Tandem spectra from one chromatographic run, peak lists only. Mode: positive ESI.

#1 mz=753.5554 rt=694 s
|M/Z|RA|
|---|---|
|117.0959|78|
|175.1363|54|
|419.2610|45|
|424.2768|42|
|447.2953|42|
|453.2983|47|
|467.3138|42|
|482.3167|50|
|621.4197|46|
|706.1528|100|
|706.4910|89|
|706.8233|54|
|709.4753|58|
|737.5041|54|

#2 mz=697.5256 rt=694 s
|M/Z|RA|
|---|---|
|117.0961|90|
|175.1374|72|
|380.2470|48|
|389.2528|79|
|409.2704|75|
|438.2906|76|
|447.2928|100|
|467.3096|90|
|496.3327|75|
|505.3375|81|
|525.3547|61|
|563.3762|60|
|621.4167|56|
|679.4607|64|

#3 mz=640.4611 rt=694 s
|M/Z|RA|
|---|---|
|99.0859|50|
|117.0964|88|
|175.1379|53|
|389.2479|72|
|407.2269|47|
|431.2816|56|
|438.2920|95|
|447.2921|60|
|467.3127|100|
|496.3369|75|
|505.3309|63|
|525.3519|73|
|563.3659|48|
|621.4149|60|

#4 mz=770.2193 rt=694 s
|M/Z|RA|
|---|---|
|117.0949|81|
|409.2673|77|
|417.2683|67|
|438.2900|100|
|446.2878|72|
|447.2926|70|
|475.3098|76|
|504.3315|94|
|505.3354|96|
|533.3550|71|
|621.4231|74|
|706.4867|71|
|737.5049|81|
|753.4963|67|

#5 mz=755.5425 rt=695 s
|M/Z|RA|
|---|---|
|117.0963|58|
|424.2756|62|
|438.2947|73|
|453.2976|77|
|467.3123|58|
|482.3143|69|
|511.3375|60|
|540.3569|54|
|621.4202|66|
|679.4614|53|
|706.1526|65|
|706.4847|100|
|706.8213|56|
|737.5062|60|

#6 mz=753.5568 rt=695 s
|M/Z|RA|
|---|---|
|117.0958|100|
|175.1369|61|
|409.2698|56|
|424.2742|58|
|447.2953|69|
|453.2976|61|
|467.3108|75|
|482.3156|72|
|511.3386|57|
|679.4642|74|
|706.1555|63|
|706.4885|94|
|706.8188|61|
|737.5035|64|

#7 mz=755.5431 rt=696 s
|M/Z|RA|
|---|---|
|409.2717|78|
|438.2930|78|
|453.2990|69|
|467.3131|60|
|482.3180|88|
|496.3306|67|
|511.3394|61|
|540.3632|53|
|621.4200|53|
|679.4590|56|
|706.1564|61|
|706.4897|100|
|706.8212|83|
|709.4719|53|

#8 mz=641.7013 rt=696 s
|M/Z|RA|
|---|---|
|117.0973|61|
|409.2715|100|
|431.2805|88|
|438.2937|70|
|447.2937|87|
|467.3072|83|
|467.8085|67|
|496.3348|89|
|496.8356|67|
|505.3260|62|
|525.3561|74|
|563.3677|64|
|583.3934|68|
|639.4007|68|

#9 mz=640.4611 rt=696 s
|M/Z|RA|
|---|---|
|117.0963|73|
|389.2414|52|
|409.2671|60|
|431.2849|52|
|438.2906|82|
|447.2936|92|
|465.2662|51|
|467.3108|100|
|467.8114|50|
|496.3351|92|
|496.8335|54|
|505.3326|86|
|554.3751|72|
|563.3687|57|

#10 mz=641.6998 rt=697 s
|M/Z|RA|
|---|---|
|117.0940|57|
|389.2499|66|
|409.2680|50|
|418.2607|47|
|438.2931|81|
|447.2905|100|
|467.3111|60|
|467.8117|55|
|496.3309|79|
|505.3244|60|
|525.8551|47|
|554.3707|64|
|621.4152|77|
|639.3929|53|

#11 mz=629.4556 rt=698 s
|M/Z|RA|
|---|---|
|117.0959|61|
|175.1367|70|
|363.2018|60|
|402.2613|82|
|438.2865|93|
|447.2955|77|
|454.2852|62|
|467.3084|73|
|496.3393|91|
|518.3420|68|
|525.3536|100|
|554.3693|58|
|576.8922|58|
|595.3658|55|

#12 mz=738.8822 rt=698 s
|M/Z|RA|
|---|---|
|117.0961|100|
|157.1259|66|
|175.1368|66|
|389.2533|70|
|402.2602|68|
|433.2815|71|
|447.2950|69|
|489.3255|75|
|491.3244|71|
|496.3318|76|
|679.4641|71|
|720.8271|62|
|735.5019|64|
|735.8342|84|

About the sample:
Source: Mus musculus
Instrument: impact
This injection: method: LC-MS C18 positive ESI, maXis Impact; time: day 28 post-infection; treatment: Trypanosoma cruzi infection (CL+Luc); extract: 50% methanol; latitude and longitude as deposited: 32.84 N, 117.26 W; material: feces; health: Chagas disease (infected); infection phase: post
Repository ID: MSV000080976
